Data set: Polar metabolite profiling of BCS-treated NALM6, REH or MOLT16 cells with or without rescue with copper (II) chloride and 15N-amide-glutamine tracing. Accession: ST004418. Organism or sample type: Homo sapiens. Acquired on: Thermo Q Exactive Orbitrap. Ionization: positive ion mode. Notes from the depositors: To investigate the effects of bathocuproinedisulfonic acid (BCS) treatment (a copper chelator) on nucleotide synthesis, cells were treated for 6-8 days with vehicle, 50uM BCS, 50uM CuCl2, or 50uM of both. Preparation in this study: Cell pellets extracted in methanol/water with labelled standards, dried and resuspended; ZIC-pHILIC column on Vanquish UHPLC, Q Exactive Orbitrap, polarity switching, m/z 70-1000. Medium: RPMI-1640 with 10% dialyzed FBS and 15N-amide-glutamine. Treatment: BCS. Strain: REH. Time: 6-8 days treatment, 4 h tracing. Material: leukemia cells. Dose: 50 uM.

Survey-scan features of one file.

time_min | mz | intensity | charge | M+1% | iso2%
14.56 | 163.112 | 1.7e5 | - | - | -
14.56 | 199.145 | 1.5e5 | - | - | -
14.56 | 621.440 | 1.3e5 | - | - | -
14.56 | 185.118 | 1.3e5 | - | - | -
14.56 | 214.180 | 7.4e4 | - | - | -
14.56 | 175.102 | 7.4e4 | - | - | -
14.58 | 175.127 | 5.4e5 | - | - | -
14.58 | 70.065 | 3.9e5 | - | - | -
14.58 | 175.126 | 3.5e5 | - | - | -
14.58 | 253.096 | 1.7e5 | - | - | -
14.58 | 238.115 | 1.0e5 | - | - | -
14.58 | 185.135 | 8.1e4 | - | - | -
14.58 | 159.096 | 7.6e4 | - | - | -
14.58 | 391.051 | 7.0e4 | - | - | -
14.61 | 116.071 | 2.6e5 | - | - | -
14.61 | 185.136 | 1.4e5 | - | - | -
14.61 | 184.181 | 1.3e5 | - | - | -
14.61 | 75.076 | 1.1e5 | - | - | -
14.61 | 384.294 | 7.2e4 | - | - | -
14.61 | 828.420 | 7.1e4 | - | - | -
14.63 | 130.098 | 7.7e5 | 1 | 7 | -
14.63 | 175.113 | 5.3e5 | - | - | -
14.63 | 219.083 | 5.1e5 | - | - | -
14.63 | 175.109 | 2.3e5 | - | - | -
14.63 | 229.091 | 1.4e5 | - | - | -
14.63 | 157.109 | 1.3e5 | - | - | -
14.63 | 175.107 | 1.3e5 | - | - | -
14.63 | 179.091 | 1.0e5 | - | - | -
14.63 | 157.170 | 8.4e4 | - | - | -
14.63 | 119.090 | 8.4e4 | - | - | -
14.63 | 371.211 | 7.8e4 | - | - | -
14.63 | 241.064 | 7.6e4 | - | - | -
14.63 | 213.075 | 7.5e4 | - | - | -
14.63 | 436.341 | 7.1e4 | - | - | -
14.66 | 158.093 | 9.3e5 | - | - | -
14.66 | 175.111 | 6.2e5 | - | - | -
14.66 | 207.109 | 2.8e5 | - | - | -
14.66 | 138.106 | 2.1e5 | - | - | -
14.66 | 175.057 | 1.1e5 | - | - | -
14.66 | 621.566 | 8.0e4 | - | - | -
14.66 | 73.063 | 7.6e4 | - | - | -
14.68 | 184.130 | 3.4e5 | - | - | -
14.68 | 175.129 | 2.2e5 | - | - | -
14.68 | 167.104 | 2.0e5 | - | - | -
14.71 | 75.076 | 1.2e5 | - | - | -
14.71 | 175.059 | 1.2e5 | - | - | -
14.71 | 219.109 | 9.2e4 | - | - | -
14.71 | 242.175 | 7.7e4 | - | - | -
14.71 | 180.175 | 7.1e4 | - | - | -
14.73 | 187.132 | 1.1e5 | - | - | -
14.73 | 235.056 | 7.1e4 | - | - | -
14.76 | 185.136 | 1.4e5 | - | - | -
14.76 | 157.109 | 1.2e5 | - | - | -
14.76 | 186.134 | 1.0e5 | - | - | -
14.81 | 200.184 | 1.1e5 | - | - | -
14.84 | 139.123 | 4.1e5 | - | - | -
14.84 | 391.959 | 7.5e4 | - | - | -
14.84 | 256.175 | 7.0e4 | - | - | -
14.89 | 521.064 | 2.1e5 | 1 | 23 | -
14.96 | 143.155 | 8.9e4 | - | - | -
14.99 | 228.232 | 7.5e4 | - | - | -
15.12 | 159.077 | 1.1e5 | - | - | -
15.27 | 218.186 | 5.9e5 | - | - | -
15.76 | 230.027 | 7.4e4 | - | - | -
15.83 | 456.937 | 3.9e5 | 1 | 17 | 9
15.83 | 478.919 | 9.4e4 | - | - | -
15.86 | 429.999 | 2.3e5 | 1 | 17 | -
15.86 | 434.955 | 1.6e5 | 1 | 16 | -
15.89 | 450.930 | 7.6e4 | - | - | -
16.19 | 129.066 | 8.4e4 | - | - | -
16.35 | 207.098 | 9.7e4 | - | - | -
16.43 | 798.994 | 1.4e5 | 1 | 38 | -
16.45 | 400.886 | 1.3e5 | - | - | -
16.50 | 89.071 | 9.7e4 | - | - | -
16.56 | 236.124 | 4.8e5 | 1 | 9 | -
16.56 | 396.914 | 9.3e4 | - | - | -
16.58 | 206.114 | 2.1e5 | - | - | -
16.68 | 327.007 | 1.2e5 | - | - | -
16.71 | 180.045 | 8.0e4 | - | - | -
16.74 | 710.074 | 9.4e4 | - | - | -
16.86 | 289.247 | 1.7e5 | - | - | -
16.86 | 276.195 | 1.6e5 | - | - | -
16.86 | 382.875 | 8.7e4 | - | - | -
16.92 | 172.134 | 2.6e5 | 1 | 10 | -
16.92 | 230.175 | 7.4e4 | - | - | -
16.97 | 322.909 | 1.3e5 | - | - | -
16.97 | 90.091 | 8.5e4 | - | - | -
17.05 | 113.107 | 3.3e5 | - | - | -
17.07 | 212.165 | 1.8e5 | - | - | -
17.10 | 115.123 | 1.3e5 | - | - | -
17.10 | 245.193 | 1.1e5 | - | - | -
17.12 | 162.088 | 8.8e4 | - | - | -
17.28 | 177.087 | 1.2e5 | - | - | -
17.28 | 421.000 | 8.3e4 | - | - | -
17.33 | 346.981 | 7.1e4 | - | - | -
17.48 | 164.103 | 4.5e5 | - | - | -
17.54 | 304.898 | 1.1e5 | - | - | -
17.56 | 278.902 | 8.1e4 | - | - | -
17.61 | 274.993 | 1.1e5 | - | - | -
17.69 | 221.017 | 9.8e4 | - | - | -
17.74 | 351.936 | 2.3e5 | - | - | -
17.74 | 122.006 | 7.1e4 | - | - | -
17.79 | 311.944 | 8.8e4 | - | - | -
17.82 | 375.936 | 2.0e5 | 1 | 19 | -
17.82 | 452.880 | 1.6e5 | - | - | -
17.82 | 378.899 | 1.1e5 | - | - | -
17.82 | 280.983 | 8.0e4 | - | - | -
17.92 | 97.991 | 8.2e4 | - | - | -
17.95 | 256.983 | 8.8e4 | - | - | -
17.95 | 165.080 | 7.5e4 | - | - | -
17.98 | 198.001 | 9.4e4 | - | - | -
18.05 | 297.959 | 1.7e5 | - | - | -
18.18 | 135.077 | 1.5e5 | - | - | -
18.18 | 440.942 | 1.0e5 | - | - | -
18.18 | 244.932 | 9.1e4 | - | - | -
18.21 | 197.017 | 1.5e5 | - | - | -
18.21 | 140.959 | 7.2e4 | - | - | -
18.23 | 161.050 | 1.3e5 | - | - | -
18.26 | 302.242 | 8.4e4 | - | - | -
18.41 | 438.840 | 1.1e5 | - | - | -
18.44 | 374.902 | 3.6e5 | - | - | -
18.44 | 273.959 | 9.4e4 | - | - | -
18.47 | 143.040 | 3.2e5 | - | - | -
18.47 | 418.892 | 7.7e4 | - | - | -
18.47 | 344.891 | 7.5e4 | - | - | -
18.54 | 422.866 | 9.8e4 | - | - | -
18.54 | 119.040 | 9.5e4 | - | - | -
18.62 | 186.944 | 2.4e5 | 1 | 14 | 16
18.62 | 296.925 | 2.1e5 | - | - | -
18.62 | 202.922 | 1.2e5 | - | - | -
18.62 | 266.914 | 9.2e4 | - | - | -
18.62 | 202.934 | 8.7e4 | - | - | -
18.62 | 164.930 | 7.6e4 | - | - | -
18.65 | 400.855 | 7.1e4 | - | - | -
18.67 | 226.937 | 1.7e5 | - | - | -
18.67 | 218.949 | 9.6e4 | - | - | -
18.67 | 362.897 | 9.2e4 | - | - | -
18.70 | 464.843 | 1.2e5 | - | - | -
18.80 | 170.097 | 2.0e5 | - | - | -
18.80 | 288.195 | 1.4e5 | - | - | -
18.82 | 215.223 | 1.1e5 | - | - | -
18.82 | 175.090 | 9.1e4 | - | - | -
18.85 | 329.004 | 1.2e5 | - | - | -
18.85 | 128.991 | 1.2e5 | - | - | -
18.85 | 141.139 | 1.1e5 | - | - | -
18.85 | 159.169 | 1.0e5 | - | - | -
18.87 | 290.240 | 1.2e5 | - | - | -
18.90 | 217.104 | 1.5e5 | - | - | -
18.90 | 398.871 | 1.1e5 | - | - | -
18.92 | 234.077 | 1.4e5 | - | - | -
18.92 | 823.290 | 1.4e5 | - | - | -
18.92 | 889.741 | 9.6e4 | - | - | -
18.95 | 128.992 | 7.8e5 | - | - | -
18.95 | 128.945 | 6.3e5 | - | - | -
18.95 | 250.891 | 1.7e5 | - | - | -
18.95 | 72.081 | 1.3e5 | - | - | -
18.97 | 128.943 | 4.2e5 | - | - | -
18.97 | 70.753 | 1.4e5 | - | - | -
18.97 | 73.196 | 1.2e5 | - | - | -
18.99 | 855.759 | 5.0e5 | - | - | -
18.99 | 234.927 | 4.4e5 | - | - | -
18.99 | 133.080 | 2.3e5 | - | - | -
18.99 | 356.912 | 1.8e5 | - | - | -
18.99 | 294.872 | 1.8e5 | - | - | -
19.02 | 950.733 | 8.6e5 | - | - | -
19.02 | 686.325 | 5.5e5 | - | - | -
19.02 | 907.775 | 5.4e5 | - | - | -
19.02 | 771.778 | 5.2e5 | - | - | -
19.02 | 812.300 | 4.8e5 | - | - | -
19.02 | 656.830 | 4.7e5 | - | - | -
19.02 | 939.748 | 4.3e5 | - | - | -
19.02 | 168.953 | 4.1e5 | - | - | -
19.02 | 709.779 | 4.0e5 | - | - | -
19.02 | 634.848 | 3.7e5 | - | - | -
19.02 | 750.296 | 2.6e5 | - | - | -
19.02 | 226.905 | 2.4e5 | - | - | -
19.02 | 438.832 | 2.2e5 | - | - | -
19.02 | 203.223 | 2.2e5 | - | - | -
19.02 | 77.642 | 2.1e5 | - | - | -
19.02 | 91.420 | 1.6e5 | - | - | -
19.02 | 79.646 | 1.4e5 | - | - | -
19.04 | 561.826 | 9.0e5 | - | - | -
19.04 | 234.907 | 8.8e5 | - | - | -
19.04 | 128.914 | 8.6e5 | - | - | -
19.04 | 169.950 | 6.9e5 | - | - | -
19.04 | 687.796 | 6.6e5 | - | - | -
19.04 | 705.834 | 5.9e5 | - | - | -
19.04 | 442.900 | 5.7e5 | - | - | -
19.04 | 128.937 | 5.2e5 | - | - | -
19.04 | 740.781 | 4.4e5 | - | - | -
19.04 | 82.026 | 4.1e5 | - | - | -
19.04 | 870.697 | 4.1e5 | - | - | -
19.04 | 104.008 | 3.3e5 | - | - | -
19.04 | 759.316 | 3.3e5 | - | - | -
19.04 | 602.349 | 3.1e5 | - | - | -
19.04 | 286.927 | 2.9e5 | - | - | -
19.04 | 510.851 | 2.8e5 | - | - | -
19.04 | 675.334 | 2.8e5 | - | - | -
19.04 | 73.196 | 2.3e5 | - | - | -
19.04 | 100.752 | 1.8e5 | - | - | -
19.07 | 866.753 | 8.3e5 | - | - | -
19.07 | 801.809 | 6.6e5 | - | - | -
19.07 | 477.846 | 4.7e5 | - | - | -
19.07 | 678.765 | 3.9e5 | - | - | -
19.07 | 865.280 | 3.8e5 | - | - | -
19.07 | 169.980 | 3.2e5 | - | - | -
19.07 | 783.772 | 3.1e5 | - | - | -
19.07 | 616.811 | 3.0e5 | - | - | -
19.07 | 316.919 | 2.8e5 | - | - | -
19.07 | 98.310 | 2.1e5 | - | - | -
19.09 | 862.805 | 7.9e5 | - | - | -
19.09 | 466.855 | 7.9e5 | - | - | -
19.09 | 875.770 | 7.6e5 | - | - | -
19.09 | 528.856 | 7.2e5 | - | - | -
19.09 | 645.808 | 6.3e5 | - | - | -
19.09 | 625.785 | 6.2e5 | - | - | -
19.09 | 292.875 | 5.9e5 | - | - | -
19.09 | 398.883 | 5.8e5 | - | - | -
19.09 | 413.859 | 5.7e5 | - | - | -
19.09 | 549.870 | 5.2e5 | - | - | -
19.09 | 910.719 | 5.0e5 | - | - | -
19.09 | 848.713 | 5.0e5 | - | - | -
19.09 | 102.055 | 4.5e5 | - | - | -
19.09 | 666.320 | 4.4e5 | - | - | -
19.09 | 728.319 | 4.3e5 | 2 | 62 | -
19.09 | 896.281 | 4.2e5 | - | - | -
19.09 | 938.276 | 4.0e5 | - | - | -
19.09 | 663.845 | 4.0e5 | - | - | -
19.09 | 711.752 | 3.6e5 | - | - | -
19.09 | 801.309 | 3.6e5 | - | - | -
19.09 | 793.761 | 3.5e5 | - | - | -
19.09 | 877.743 | 3.4e5 | - | - | -
19.09 | 655.328 | 2.9e5 | - | - | -
19.09 | 633.345 | 2.8e5 | - | - | -
19.09 | 425.286 | 2.6e5 | - | - | -
19.09 | 82.089 | 2.2e5 | - | - | -
19.09 | 80.085 | 1.5e5 | - | - | -
19.11 | 435.854 | 8.5e5 | - | - | -
19.11 | 948.759 | 8.3e5 | - | - | -
19.11 | 959.753 | 8.2e5 | - | - | -
19.11 | 559.854 | 8.1e5 | - | - | -
19.11 | 932.702 | 6.9e5 | - | - | -
19.11 | 488.841 | 6.9e5 | - | - | -
19.11 | 813.771 | 5.2e5 | - | - | -
19.11 | 170.950 | 5.0e5 | - | - | -
19.11 | 644.337 | 4.3e5 | 2 | 56 | -
19.11 | 572.804 | 3.5e5 | - | - | -
19.11 | 770.307 | 3.4e5 | - | - | -
19.11 | 79.647 | 3.4e5 | - | - | -
19.11 | 751.768 | 2.9e5 | - | - | -
19.11 | 84.962 | 2.0e5 | - | - | -
19.11 | 72.757 | 1.9e5 | - | - | -
19.11 | 100.752 | 1.8e5 | - | - | -
19.14 | 603.819 | 9.2e5 | - | - | -
19.14 | 466.840 | 9.2e5 | - | - | -
19.14 | 718.798 | 8.1e5 | - | - | -
19.14 | 84.964 | 5.5e5 | - | - | -
19.14 | 128.941 | 5.0e5 | - | - | -
19.14 | 583.810 | 4.8e5 | - | - | -
19.14 | 697.317 | 4.7e5 | - | - | -
19.14 | 72.758 | 4.0e5 | - | - | -
19.14 | 981.734 | 3.7e5 | - | - | -
19.14 | 332.868 | 3.5e5 | - | - | -
19.14 | 266.172 | 3.5e5 | - | - | -
19.14 | 526.831 | 3.3e5 | - | - | -
19.14 | 717.327 | 3.1e5 | - | - | -
19.14 | 75.200 | 2.6e5 | - | - | -
19.14 | 234.937 | 2.4e5 | - | - | -
19.14 | 88.978 | 2.3e5 | - | - | -
19.14 | 85.219 | 1.8e5 | - | - | -
19.14 | 70.315 | 1.4e5 | - | - | -
19.16 | 946.787 | 8.1e5 | - | - | -
19.16 | 590.855 | 7.3e5 | - | - | -
19.16 | 802.779 | 6.2e5 | - | - | -
19.16 | 656.800 | 6.1e5 | - | - | -
19.16 | 509.850 | 5.6e5 | - | - | -
19.16 | 954.679 | 5.5e5 | - | - | -
19.16 | 886.759 | 5.2e5 | - | - | -
19.16 | 667.792 | 5.2e5 | - | - | -
19.16 | 781.298 | 4.9e5 | - | - | -
19.16 | 615.810 | 4.8e5 | - | - | -
19.16 | 969.773 | 4.2e5 | - | - | -
19.16 | 854.289 | 3.7e5 | - | - | -
19.16 | 721.776 | 3.2e5 | - | - | -
19.16 | 528.888 | 2.9e5 | - | - | -
19.16 | 105.042 | 2.9e5 | - | - | -
19.16 | 593.330 | 2.8e5 | - | - | -
19.16 | 298.921 | 2.7e5 | - | - | -
19.16 | 517.865 | 2.6e5 | - | - | -
19.16 | 843.296 | 2.6e5 | - | - | -
19.16 | 209.973 | 2.4e5 | - | - | -
19.16 | 378.878 | 2.1e5 | - | - | -
19.16 | 292.907 | 2.0e5 | - | - | -
19.16 | 107.641 | 1.7e5 | - | - | -
19.16 | 75.199 | 1.7e5 | - | - | -
19.16 | 273.167 | 1.5e5 | - | - | -
19.19 | 487.842 | 9.1e5 | - | - | -
19.19 | 128.993 | 8.4e5 | - | - | -
19.19 | 979.762 | 7.5e5 | - | - | -
19.19 | 917.764 | 7.5e5 | - | - | -
19.19 | 926.783 | 7.1e5 | - | - | -
19.19 | 739.811 | 5.3e5 | - | - | -
19.19 | 129.139 | 5.2e5 | - | - | -
19.19 | 106.972 | 3.7e5 | - | - | -
19.19 | 466.886 | 3.6e5 | - | - | -
19.19 | 70.315 | 3.4e5 | - | - | -
19.19 | 398.839 | 3.3e5 | - | - | -
19.19 | 594.833 | 3.2e5 | - | - | -
19.19 | 382.903 | 3.1e5 | - | - | -
19.19 | 70.754 | 2.4e5 | - | - | -
19.19 | 275.030 | 1.9e5 | - | - | -
19.21 | 634.817 | 9.2e5 | - | - | -
19.21 | 497.856 | 6.3e5 | - | - | -
19.21 | 717.829 | 6.1e5 | - | - | -
19.21 | 897.752 | 4.8e5 | - | - | -
19.21 | 970.742 | 3.6e5 | - | - | -
19.21 | 413.265 | 3.5e5 | - | - | -
19.21 | 824.763 | 3.1e5 | - | - | -
19.21 | 393.862 | 2.4e5 | - | - | -
19.21 | 193.131 | 2.2e5 | - | - | -
19.21 | 91.420 | 1.9e5 | - | - | -
19.21 | 209.942 | 1.7e5 | - | - | -
19.24 | 729.790 | 6.6e5 | - | - | -
19.24 | 739.309 | 2.3e5 | - | - | -
19.24 | 686.826 | 2.3e5 | - | - | -
19.26 | 128.938 | 3.8e5 | - | - | -
19.26 | 311.218 | 2.7e5 | - | - | -
19.26 | 79.647 | 1.9e5 | - | - | -
19.26 | 447.347 | 1.9e5 | - | - | -
19.26 | 202.922 | 1.6e5 | - | - | -
19.26 | 115.123 | 1.5e5 | - | - | -
19.28 | 128.963 | 6.5e5 | - | - | -
19.28 | 128.964 | 3.9e5 | - | - | -
19.28 | 317.914 | 1.7e5 | - | - | -
19.28 | 98.310 | 1.3e5 | - | - | -
19.31 | 162.954 | 1.9e5 | - | - | -
19.31 | 141.139 | 1.8e5 | - | - | -
19.31 | 226.936 | 1.8e5 | - | - | -
19.31 | 700.763 | 1.7e5 | - | - | -
19.31 | 261.130 | 1.6e5 | - | - | -
19.31 | 418.870 | 1.4e5 | - | - | -
19.31 | 199.144 | 1.3e5 | - | - | -
19.31 | 215.125 | 1.2e5 | - | - | -
19.33 | 171.113 | 2.5e5 | - | - | -
19.33 | 484.895 | 2.5e5 | - | - | -
19.33 | 130.050 | 2.2e5 | - | - | -
19.33 | 288.195 | 2.0e5 | - | - | -
19.33 | 217.104 | 1.3e5 | - | - | -
19.33 | 175.090 | 1.3e5 | - | - | -
19.33 | 334.864 | 1.1e5 | - | - | -
19.33 | 212.033 | 1.0e5 | - | - | -
19.36 | 88.076 | 7.0e5 | - | - | -
19.36 | 274.897 | 3.6e5 | - | - | -
19.36 | 133.079 | 2.9e5 | - | - | -
19.36 | 296.130 | 2.0e5 | - | - | -
19.38 | 119.086 | 5.5e5 | - | - | -
19.38 | 399.249 | 2.4e5 | - | - | -
19.38 | 123.055 | 1.6e5 | - | - | -
19.38 | 163.133 | 1.4e5 | - | - | -
19.38 | 198.185 | 1.1e5 | - | - | -
19.38 | 120.089 | 1.0e5 | - | - | -
19.38 | 625.800 | 9.3e4 | - | - | -
19.38 | 112.039 | 8.4e4 | - | - | -
19.41 | 72.081 | 1.5e5 | - | - | -
19.41 | 195.123 | 1.3e5 | - | - | -
19.41 | 88.022 | 1.3e5 | - | - | -
19.41 | 420.318 | 1.2e5 | - | - | -
19.43 | 250.177 | 1.1e5 | - | - | -
19.43 | 185.092 | 7.7e4 | - | - | -
19.45 | 101.071 | 1.6e5 | - | - | -
19.45 | 128.942 | 1.2e5 | - | - | -
19.45 | 329.004 | 1.2e5 | - | - | -
19.45 | 189.196 | 1.0e5 | - | - | -
19.45 | 313.142 | 9.3e4 | - | - | -
19.45 | 75.100 | 8.0e4 | - | - | -
19.45 | 132.089 | 7.5e4 | - | - | -
19.48 | 218.949 | 7.3e4 | - | - | -
19.50 | 140.972 | 4.6e5 | - | - | -
19.50 | 180.964 | 4.4e5 | - | - | -
19.50 | 280.136 | 1.1e5 | - | - | -
19.50 | 137.071 | 8.7e4 | - | - | -
19.50 | 309.226 | 8.5e4 | - | - | -
19.50 | 116.071 | 8.2e4 | - | - | -
19.50 | 142.123 | 7.5e4 | - | - | -
19.53 | 227.183 | 1.0e5 | - | - | -
19.53 | 162.076 | 8.9e4 | - | - | -
19.53 | 393.289 | 8.1e4 | - | - | -
19.53 | 136.112 | 7.7e4 | - | - | -
19.53 | 128.144 | 7.3e4 | - | - | -
19.55 | 128.950 | 6.2e5 | - | - | -
19.55 | 141.066 | 8.2e4 | - | - | -
19.58 | 279.158 | 2.6e5 | - | - | -
19.58 | 213.160 | 1.4e5 | - | - | -
19.58 | 180.087 | 7.7e4 | - | - | -
19.60 | 420.331 | 2.3e5 | 1 | 27 | -
19.60 | 147.169 | 1.3e5 | - | - | -
19.60 | 173.201 | 1.0e5 | - | - | -
19.60 | 215.223 | 1.0e5 | - | - | -
19.60 | 157.134 | 8.2e4 | - | - | -
19.60 | 914.762 | 7.5e4 | - | - | -
